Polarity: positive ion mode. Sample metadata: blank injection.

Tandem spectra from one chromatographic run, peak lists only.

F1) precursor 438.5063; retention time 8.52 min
# Vs (above 60% of base peak)
128.995, 197.085, 214.072, 258.842, 320.760, 379.287, 399.198, 423.312
# S (25-60%)
184.897, 309.300

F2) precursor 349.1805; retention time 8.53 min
# Vs (above 60% of base peak)
347.182
# S (25-60%)
123.079, 268.907, 277.231, 333.301

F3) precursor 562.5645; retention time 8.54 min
# Vs (above 60% of base peak)
562.570
# S (25-60%)
281.293, 282.276
# M (5-25%)
145.105, 153.055, 243.101, 256.197, 280.258, 283.195, 311.353, 344.249, 392.933, 441.329, 543.574, 560.034, 560.534
# W (below 5%)
164.917, 197.084, 340.843, 375.172, 472.062, 512.264, 535.975, 559.530

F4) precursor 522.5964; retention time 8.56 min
# Vs (above 60% of base peak)
522.592
# M (5-25%)
123.116, 137.137, 163.095, 182.980, 185.041, 190.901, 236.158, 312.937, 323.252, 337.116, 353.096, 355.331, 360.214, 381.005, 383.102, 393.229, 449.242, 460.724, 481.556, 504.442, 519.468, 520.120, 520.327

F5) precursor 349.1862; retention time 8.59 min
# Vs (above 60% of base peak)
349.185
# M (5-25%)
98.986

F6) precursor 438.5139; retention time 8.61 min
# Vs (above 60% of base peak)
89.063, 283.097, 313.164, 399.814, 436.301, 436.401
# S (25-60%)
124.069, 207.015, 218.115, 254.174, 285.118, 311.152, 375.288, 436.228

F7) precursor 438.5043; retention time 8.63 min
# Vs (above 60% of base peak)
438.505
# M (5-25%)
162.905, 180.995, 237.094, 283.161, 309.752, 313.170, 329.162, 340.288, 385.168
# W (below 5%)
181.081, 185.117, 211.077, 217.001, 267.159, 267.880, 280.269, 328.105, 369.321, 372.803, 373.180, 408.331, 416.942, 420.421, 436.351

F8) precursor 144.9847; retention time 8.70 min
# Vs (above 60% of base peak)
121.966
# S (25-60%)
131.960, 144.983
# W (below 5%)
102.090, 132.960, 133.953

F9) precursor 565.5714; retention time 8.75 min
# Vs (above 60% of base peak)
281.297, 562.567, 565.571
# S (25-60%)
282.284, 310.306, 563.570
# M (5-25%)
135.086, 135.114, 164.115, 189.977, 203.063, 216.011, 225.891, 233.115, 235.951, 262.077, 280.278, 281.133, 281.224, 282.958, 283.284, 284.288, 310.330, 311.313, 322.128, 367.341, 398.186, 416.774, 448.938, 553.872, 561.430, 562.274, 562.485, 563.280, 563.343, 563.374

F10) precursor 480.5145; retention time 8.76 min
# Vs (above 60% of base peak)
480.514
# M (5-25%)
121.062, 138.091, 200.192, 228.233, 229.232, 232.166, 256.262
# W (below 5%)
80.949, 109.101, 170.091, 196.167, 240.889, 253.100, 256.944, 257.259, 316.307, 365.204, 389.024, 394.226, 405.784, 417.258

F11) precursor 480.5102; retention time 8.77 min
# Vs (above 60% of base peak)
480.514
# M (5-25%)
115.966, 123.119, 137.099, 197.132, 222.959, 228.230, 237.110, 238.111, 242.256, 256.268, 280.911, 284.294, 352.801, 426.710, 478.321, 478.496
# W (below 5%)
120.073, 154.097, 173.067, 269.860, 286.202, 302.929, 310.818, 311.152, 313.122, 365.229, 369.225, 418.311, 424.205, 461.431, 464.439, 477.388, 478.455

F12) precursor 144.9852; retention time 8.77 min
# Vs (above 60% of base peak)
121.967
# S (25-60%)
131.962, 144.983
# W (below 5%)
99.040, 103.955, 133.962

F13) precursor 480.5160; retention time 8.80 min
# Vs (above 60% of base peak)
480.514
# M (5-25%)
109.101, 200.200, 284.294, 320.867
# W (below 5%)
131.069, 147.117, 221.113, 228.229, 242.279, 256.275, 257.266, 308.814, 309.106, 312.892, 320.268, 327.196, 352.806, 389.993, 395.175, 396.335, 416.244, 447.723, 450.482, 455.236, 477.279, 478.111

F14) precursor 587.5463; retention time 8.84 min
# Vs (above 60% of base peak)
587.542
# S (25-60%)
558.019
# M (5-25%)
123.010, 125.987, 137.106, 171.955, 178.916, 188.984, 213.075, 227.970, 232.949, 252.028, 274.930, 281.298, 284.834, 290.928, 319.131, 331.958, 349.932, 351.967, 392.961, 405.988, 414.974, 419.133, 419.171, 476.005, 571.479, 579.370, 585.028, 585.446, 585.536
# W (below 5%)
243.182, 267.946, 282.288, 329.949, 340.063

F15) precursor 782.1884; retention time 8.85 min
# Vs (above 60% of base peak)
782.189
# M (5-25%)
96.020, 115.075, 117.079, 143.093, 143.105, 163.058, 170.137, 175.131, 176.133, 186.128, 199.169, 211.041, 223.063, 224.037, 291.217, 342.303, 355.082, 371.095, 372.107, 381.346, 403.150, 406.678, 432.083, 447.122, 476.302, 489.394, 513.190, 614.091, 634.836, 643.004, 741.348, 749.005, 763.673, 765.553, 780.573

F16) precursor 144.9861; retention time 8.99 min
# Vs (above 60% of base peak)
121.966
# S (25-60%)
131.960, 144.982
# W (below 5%)
121.938, 122.962, 123.965

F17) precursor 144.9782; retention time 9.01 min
# Vs (above 60% of base peak)
121.966
# S (25-60%)
131.960
# W (below 5%)
84.057, 123.961, 131.921, 133.958

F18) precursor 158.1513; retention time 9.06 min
# Vs (above 60% of base peak)
158.152
# M (5-25%)
88.079, 90.977, 99.082, 115.048, 116.106, 133.975, 141.088

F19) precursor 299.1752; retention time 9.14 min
# Vs (above 60% of base peak)
107.059, 163.075, 252.209, 254.204, 263.201
# S (25-60%)
89.059, 109.098, 215.116, 241.124, 259.156, 297.059

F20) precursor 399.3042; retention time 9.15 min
# Vs (above 60% of base peak)
198.969, 397.303
# S (25-60%)
137.090, 156.081, 162.897, 173.038, 202.989, 209.079, 226.900, 229.925, 267.936, 294.985, 296.054, 335.102, 338.197, 365.351, 368.002, 368.996, 389.691, 393.965, 396.987, 397.333, 397.399

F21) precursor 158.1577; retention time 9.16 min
# Vs (above 60% of base peak)
158.154
# M (5-25%)
97.062, 102.093
# W (below 5%)
90.977, 115.964

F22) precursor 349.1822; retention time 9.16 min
# Vs (above 60% of base peak)
186.983, 231.051, 333.201, 347.175
# S (25-60%)
109.037, 347.242

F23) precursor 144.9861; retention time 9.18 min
# Vs (above 60% of base peak)
121.966
# S (25-60%)
131.961
# W (below 5%)
103.052, 112.076, 123.964

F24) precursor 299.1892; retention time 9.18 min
# Vs (above 60% of base peak)
89.061, 124.117, 134.076, 223.093, 253.167
# S (25-60%)
283.160

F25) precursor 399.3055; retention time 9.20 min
# Vs (above 60% of base peak)
399.310
# M (5-25%)
115.965, 117.074, 117.949, 124.096, 133.979, 169.951, 198.046, 211.095, 251.930, 267.947, 276.795, 303.135, 359.865, 365.403, 368.000, 368.995
# W (below 5%)
143.048, 182.076, 257.985

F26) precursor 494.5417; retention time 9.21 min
# Vs (above 60% of base peak)
135.004, 190.903, 459.206, 472.794, 491.424, 492.257
# S (25-60%)
80.948, 117.957, 121.061, 123.042, 180.073, 195.094, 199.078, 214.092, 222.859, 231.066, 233.082, 245.139, 249.141, 266.143, 269.133, 284.824, 287.172, 291.135, 296.073, 349.291, 350.808, 357.210, 378.727, 382.801, 413.793, 438.358, 446.306, 459.822, 477.388, 492.545

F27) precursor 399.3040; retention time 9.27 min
# Vs (above 60% of base peak)
399.308
# M (5-25%)
83.086, 99.044, 115.963, 117.959, 159.972, 195.161, 203.052, 226.063, 237.113, 237.138, 247.940, 271.939, 289.941, 309.966, 312.320, 357.994, 368.997, 378.002, 379.000, 387.026, 397.294, 397.321
# W (below 5%)
123.042, 148.959, 172.954, 224.051, 292.780, 326.119, 346.991, 354.675, 383.254, 397.239

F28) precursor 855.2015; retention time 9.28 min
# Vs (above 60% of base peak)
855.206
# M (5-25%)
149.057, 209.013, 214.137, 222.092, 223.067, 225.044, 241.071, 282.050, 285.016, 289.192, 294.211, 299.060, 323.143, 351.078, 355.072, 356.070, 357.063, 359.820, 371.100, 372.100, 373.099, 392.799, 408.294, 446.119, 447.128, 520.147, 543.417, 578.138, 579.141, 784.568, 803.542, 851.573, 851.932, 852.257, 852.567

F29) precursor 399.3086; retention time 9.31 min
# Vs (above 60% of base peak)
399.310
# M (5-25%)
125.988, 126.968, 131.080, 133.973, 173.077, 177.104, 196.070, 251.085, 269.956, 288.937, 337.337, 358.983, 393.980, 397.327
# W (below 5%)
280.944, 310.975, 377.993, 397.288

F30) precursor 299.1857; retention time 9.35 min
# Vs (above 60% of base peak)
299.182
# M (5-25%)
113.062, 135.082, 157.131, 177.113, 239.150, 253.179, 297.167
# W (below 5%)
172.978, 183.100, 195.125, 225.114, 243.052, 283.174, 297.231

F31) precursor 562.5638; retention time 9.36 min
# Vs (above 60% of base peak)
562.562
# S (25-60%)
281.297, 282.277
# M (5-25%)
120.053, 135.074, 157.983, 188.904, 192.083, 233.906, 269.136, 274.161, 279.280, 280.269, 282.309, 283.265, 285.125, 297.208, 299.302, 310.317, 329.165, 333.194, 357.148, 365.179, 393.128, 398.740, 399.201, 411.351, 423.217, 449.322, 548.268, 556.423, 559.402, 560.551, 560.921

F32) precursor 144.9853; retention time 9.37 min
# Vs (above 60% of base peak)
121.966
# S (25-60%)
131.961, 144.982
# M (5-25%)
132.963
# W (below 5%)
118.064, 123.971, 126.140, 133.962

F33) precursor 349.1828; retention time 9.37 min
# Vs (above 60% of base peak)
347.170
# S (25-60%)
185.040, 293.135
# M (5-25%)
97.065, 186.120, 210.141, 219.060, 279.153, 289.251, 304.121, 306.977, 335.154, 347.074, 347.239

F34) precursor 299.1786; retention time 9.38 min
# Vs (above 60% of base peak)
174.971
# S (25-60%)
133.089, 142.121, 184.893, 207.044, 225.158, 245.156, 253.175, 277.918, 297.251

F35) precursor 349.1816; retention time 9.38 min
# Vs (above 60% of base peak)
349.186
# M (5-25%)
216.113, 304.139
# W (below 5%)
101.059, 109.098, 116.962, 151.097, 187.096, 204.060, 205.086, 233.113, 265.098, 301.125

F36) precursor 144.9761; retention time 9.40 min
# Vs (above 60% of base peak)
121.966
# S (25-60%)
131.961
# M (5-25%)
123.963
# W (below 5%)
86.034, 103.951, 122.018, 123.027, 129.044, 133.955

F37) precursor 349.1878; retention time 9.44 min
# Vs (above 60% of base peak)
349.187
# M (5-25%)
176.047, 214.058, 224.859, 243.920, 334.181, 347.138, 347.162
# W (below 5%)
98.986, 203.126

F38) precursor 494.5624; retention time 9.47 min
# Vs (above 60% of base peak)
494.565
# M (5-25%)
492.553
# W (below 5%)
101.065, 123.043, 137.057, 138.083, 181.083, 188.991, 194.857, 223.089, 225.863, 235.859, 245.186, 249.108, 285.127, 285.815, 293.111, 305.133, 361.277, 379.175, 379.809, 407.274, 419.769, 436.362, 465.804, 473.047, 488.724

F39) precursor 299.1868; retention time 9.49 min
# Vs (above 60% of base peak)
299.183
# M (5-25%)
90.976, 178.943, 179.031, 243.164, 255.161, 256.983, 278.058, 283.187, 297.236

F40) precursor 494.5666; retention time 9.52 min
# Vs (above 60% of base peak)
494.562
# M (5-25%)
190.900
# W (below 5%)
100.074, 167.073, 178.893, 185.055, 192.027, 219.103, 223.094, 242.255, 249.183, 271.292, 276.781, 283.282, 283.801, 293.201, 315.178, 318.798, 319.267, 321.114, 336.768, 336.795, 363.176, 367.180, 410.993, 460.117, 489.847, 491.444, 492.108, 492.518
